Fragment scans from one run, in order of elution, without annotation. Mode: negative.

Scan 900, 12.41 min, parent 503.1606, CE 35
160.998, 4
178.944, 26
221.091, 31
249.084, 15
262.861, 9
323.085, 100
341.154, 18

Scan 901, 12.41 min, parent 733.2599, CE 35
340.813, 23
389.047, 63
503.222, 56
505.405, 14
509.194, 12
525.038, 25
531.356, 9
549.148, 100
571.087, 10
586.855, 19
673.148, 10
699.004, 17
712.861, 24
714.234, 10

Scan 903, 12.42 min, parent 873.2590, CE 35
342.991, 19
369.295, 15
452.973, 18
511.187, 18
529.010, 100
583.114, 15
742.049, 12
853.862, 27

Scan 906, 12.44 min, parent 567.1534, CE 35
325.156, 28
405.109, 8
503.160, 100

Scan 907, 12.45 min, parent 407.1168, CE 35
185.042, 5
343.108, 100

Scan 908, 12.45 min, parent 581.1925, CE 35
236.956, 33
307.286, 37
325.053, 25
343.313, 100
405.230, 21
445.061, 33
479.318, 9

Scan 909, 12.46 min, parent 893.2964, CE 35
368.881, 5
388.791, 78
449.075, 5
547.030, 9
669.278, 25
671.094, 11
689.132, 23
744.425, 7
759.075, 6
790.804, 34
803.174, 7
829.352, 100
857.205, 7
873.944, 24

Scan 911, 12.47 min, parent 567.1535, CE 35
325.103, 9
405.086, 6
503.147, 100

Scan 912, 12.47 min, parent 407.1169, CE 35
343.153, 100

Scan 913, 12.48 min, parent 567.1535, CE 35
325.101, 9
405.103, 7
503.261, 100

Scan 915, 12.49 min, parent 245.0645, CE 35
94.992, 5
153.018, 100
171.025, 7

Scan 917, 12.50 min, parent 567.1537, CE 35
325.132, 5
405.141, 6
503.236, 100

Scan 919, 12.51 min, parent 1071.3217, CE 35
967.308, 100

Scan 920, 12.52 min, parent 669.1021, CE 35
443.094, 60
503.249, 100
567.403, 66
604.952, 52

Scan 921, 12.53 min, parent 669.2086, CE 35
503.144, 100
566.567, 18
567.198, 32

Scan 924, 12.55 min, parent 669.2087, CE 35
463.236, 37
485.410, 54
503.321, 100
544.907, 27
567.329, 51

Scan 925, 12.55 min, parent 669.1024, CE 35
294.839, 100
491.267, 100

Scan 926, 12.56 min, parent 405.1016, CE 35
160.933, 19
181.107, 26
263.076, 100
340.367, 69
386.894, 34

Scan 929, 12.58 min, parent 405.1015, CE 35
340.889, 100

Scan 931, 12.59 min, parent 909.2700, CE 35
567.168, 58
821.714, 100
879.155, 75

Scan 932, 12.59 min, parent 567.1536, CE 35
406.146, 5
503.270, 10
505.243, 100

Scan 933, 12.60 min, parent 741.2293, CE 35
237.038, 100
503.095, 6

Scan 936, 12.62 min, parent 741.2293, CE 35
237.069, 100
503.332, 5

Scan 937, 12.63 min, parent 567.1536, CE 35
407.225, 4
503.313, 4
505.169, 100

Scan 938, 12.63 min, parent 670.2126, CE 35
344.056, 100
466.039, 61

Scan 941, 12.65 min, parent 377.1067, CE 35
197.052, 18
262.854, 100
287.092, 11
341.123, 22

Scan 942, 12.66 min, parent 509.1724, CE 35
165.067, 100

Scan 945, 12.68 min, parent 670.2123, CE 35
452.373, 100
496.392, 61
582.114, 45

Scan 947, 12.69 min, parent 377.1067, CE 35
160.885, 51
178.967, 89
220.805, 17
262.084, 70
262.924, 100
280.854, 47
315.333, 24
316.952, 28
322.927, 29
340.409, 23
341.412, 42

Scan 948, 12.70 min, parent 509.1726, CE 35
165.067, 100

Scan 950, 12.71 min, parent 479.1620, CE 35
134.973, 12
136.839, 5
165.058, 100
343.261, 23

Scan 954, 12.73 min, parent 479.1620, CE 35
135.046, 15
164.938, 100
343.131, 10

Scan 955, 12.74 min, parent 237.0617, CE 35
86.866, 100
129.029, 53
135.068, 42
219.069, 19

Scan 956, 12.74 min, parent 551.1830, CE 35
206.994, 100
208.055, 5
209.100, 4
237.112, 27
325.112, 10
385.050, 4
503.447, 6
504.180, 21
505.258, 15

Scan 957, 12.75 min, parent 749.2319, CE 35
237.116, 9
245.172, 100
404.948, 15
441.063, 11
456.470, 15
473.143, 16
498.295, 9
503.259, 85
530.825, 14
556.989, 14
646.722, 21
677.098, 45
684.972, 9
703.155, 11

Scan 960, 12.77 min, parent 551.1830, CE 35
207.031, 100
237.016, 24
325.157, 6
385.226, 5
504.313, 15
505.230, 10

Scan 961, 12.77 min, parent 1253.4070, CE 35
454.908, 12
545.280, 58
677.138, 100
719.118, 9
736.865, 7
965.124, 4

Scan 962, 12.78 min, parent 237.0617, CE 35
129.000, 89
135.060, 100
175.020, 5
219.010, 39

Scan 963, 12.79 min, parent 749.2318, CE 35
217.066, 20
244.927, 100
324.796, 9
503.258, 100
523.056, 25
531.341, 13
544.906, 60
556.835, 43
559.145, 17
587.081, 12
601.355, 14
677.070, 58
730.867, 33
731.543, 16

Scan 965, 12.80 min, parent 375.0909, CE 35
300.969, 47
311.215, 69
315.042, 45
356.960, 100

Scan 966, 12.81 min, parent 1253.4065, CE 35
454.996, 11
545.272, 58
677.142, 100
718.934, 9
736.763, 6

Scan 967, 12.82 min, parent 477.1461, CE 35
164.952, 100
341.209, 67
379.192, 53
413.199, 12

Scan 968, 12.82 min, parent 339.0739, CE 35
129.029, 8
165.089, 79
173.042, 15
188.971, 9
190.001, 20
191.011, 100
231.113, 7
237.063, 99
248.256, 8
249.185, 33
259.196, 5
321.130, 24

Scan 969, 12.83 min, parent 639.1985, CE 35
267.131, 7
354.756, 13
467.297, 4
502.746, 28
503.351, 100
574.803, 9
577.205, 14
602.872, 5
621.005, 11

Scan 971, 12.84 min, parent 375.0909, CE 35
226.906, 72
239.075, 42
273.235, 72
277.335, 91
293.057, 58
310.995, 96
315.232, 49
339.194, 56
356.994, 100

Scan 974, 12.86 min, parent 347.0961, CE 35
101.130, 5
140.040, 6
143.042, 8
148.922, 27
160.936, 20
174.980, 4
220.822, 9
251.022, 12
275.040, 13
293.016, 48
305.274, 5
310.978, 100
329.091, 47

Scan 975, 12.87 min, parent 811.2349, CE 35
311.036, 32
352.893, 100
455.137, 16
472.924, 91
515.070, 49
527.159, 7
556.885, 39
674.506, 32
718.657, 41
719.492, 14
722.857, 17
736.773, 17
751.271, 79
781.241, 58

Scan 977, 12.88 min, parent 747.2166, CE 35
243.265, 7
266.892, 12
300.673, 6
386.741, 6
405.062, 28
449.059, 4
503.342, 13
540.699, 8
644.783, 6
645.510, 18
649.120, 12
665.227, 5
674.882, 8
703.304, 100

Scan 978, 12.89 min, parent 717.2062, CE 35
212.956, 100
275.238, 53
375.075, 41
429.959, 25
431.279, 25
471.234, 38
495.288, 27
549.046, 25
551.337, 25
555.006, 23

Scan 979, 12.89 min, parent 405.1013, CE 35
226.158, 100
244.297, 59
246.050, 31
270.263, 45
341.415, 42
362.304, 27

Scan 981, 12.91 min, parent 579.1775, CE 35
206.993, 7
237.093, 100
267.279, 19
301.181, 14
435.176, 6
503.131, 5
514.694, 11
560.887, 5

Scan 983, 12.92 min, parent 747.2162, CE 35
495.109, 81
703.257, 81
717.384, 100

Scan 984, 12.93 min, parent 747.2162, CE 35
567.872, 42
703.403, 100

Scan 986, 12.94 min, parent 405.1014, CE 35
342.354, 100

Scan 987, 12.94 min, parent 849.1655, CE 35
503.281, 96
506.764, 100
747.355, 25

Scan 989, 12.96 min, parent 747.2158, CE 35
311.855, 100
568.022, 82

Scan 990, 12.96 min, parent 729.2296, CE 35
446.250, 100
545.021, 56
647.283, 33
665.535, 56

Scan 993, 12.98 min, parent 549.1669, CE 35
206.908, 100

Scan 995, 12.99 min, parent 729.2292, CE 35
665.346, 100

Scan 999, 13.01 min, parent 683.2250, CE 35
341.114, 100

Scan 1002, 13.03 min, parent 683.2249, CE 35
341.053, 100

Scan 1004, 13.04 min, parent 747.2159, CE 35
667.204, 100

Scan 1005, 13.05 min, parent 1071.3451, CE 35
1051.775, 100

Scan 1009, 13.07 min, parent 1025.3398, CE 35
558.445, 100

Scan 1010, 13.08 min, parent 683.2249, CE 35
341.064, 100
342.234, 74

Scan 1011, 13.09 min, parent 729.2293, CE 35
500.169, 100

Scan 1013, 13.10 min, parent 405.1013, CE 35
242.997, 100
341.198, 69

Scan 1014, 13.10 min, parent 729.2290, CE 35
667.181, 100

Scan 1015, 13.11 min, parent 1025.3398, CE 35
326.319, 88
961.364, 100

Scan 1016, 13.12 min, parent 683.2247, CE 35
341.127, 100
342.214, 80

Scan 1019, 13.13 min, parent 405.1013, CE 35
225.235, 10
243.329, 7
341.257, 100

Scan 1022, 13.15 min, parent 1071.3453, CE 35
940.233, 100

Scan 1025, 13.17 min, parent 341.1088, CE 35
113.076, 15
118.937, 28
119.875, 15
131.074, 9
132.168, 8
142.967, 16
144.111, 12
149.066, 6
161.004, 16
161.903, 28
178.896, 98
179.995, 100
281.176, 11

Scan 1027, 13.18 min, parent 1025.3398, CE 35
901.773, 100

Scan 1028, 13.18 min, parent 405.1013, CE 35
242.299, 32
339.297, 56
348.132, 100

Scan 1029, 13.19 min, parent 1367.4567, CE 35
486.142, 100

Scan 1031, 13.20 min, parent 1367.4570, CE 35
1337.985, 100

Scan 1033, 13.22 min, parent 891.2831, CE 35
559.936, 26
640.157, 48
872.104, 100

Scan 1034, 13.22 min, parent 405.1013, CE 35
269.210, 30
347.208, 73
361.291, 30
377.105, 60
387.319, 100

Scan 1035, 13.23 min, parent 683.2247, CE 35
341.149, 100
342.167, 55
343.214, 72

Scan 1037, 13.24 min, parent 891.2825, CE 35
605.285, 100
659.845, 28
664.856, 80
827.453, 69

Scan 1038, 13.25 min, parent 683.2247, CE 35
341.157, 100
342.149, 62
343.215, 73

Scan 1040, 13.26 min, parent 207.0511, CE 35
116.919, 100
188.943, 17

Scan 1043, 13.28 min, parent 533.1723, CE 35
191.090, 100

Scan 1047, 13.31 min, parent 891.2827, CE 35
707.705, 75
708.591, 100
828.572, 60

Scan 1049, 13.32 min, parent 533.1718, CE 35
191.090, 100

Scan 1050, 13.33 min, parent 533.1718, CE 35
191.076, 100
192.049, 52

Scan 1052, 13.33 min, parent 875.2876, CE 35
810.783, 100

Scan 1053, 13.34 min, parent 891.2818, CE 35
545.438, 100
862.127, 49

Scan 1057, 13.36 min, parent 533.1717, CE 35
190.983, 100
192.011, 58

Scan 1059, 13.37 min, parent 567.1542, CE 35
325.079, 73
503.146, 100

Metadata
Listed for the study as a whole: Petroselinum crispum, blank sample
Instrument: LTQ-FT (Thermo Fisher Scientific)
Run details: treatment: greenhouse grown, 15N labeled; organism: Petroselinum crispum; tissue: shoot
Project: LC-MS analysis of parsley
Repository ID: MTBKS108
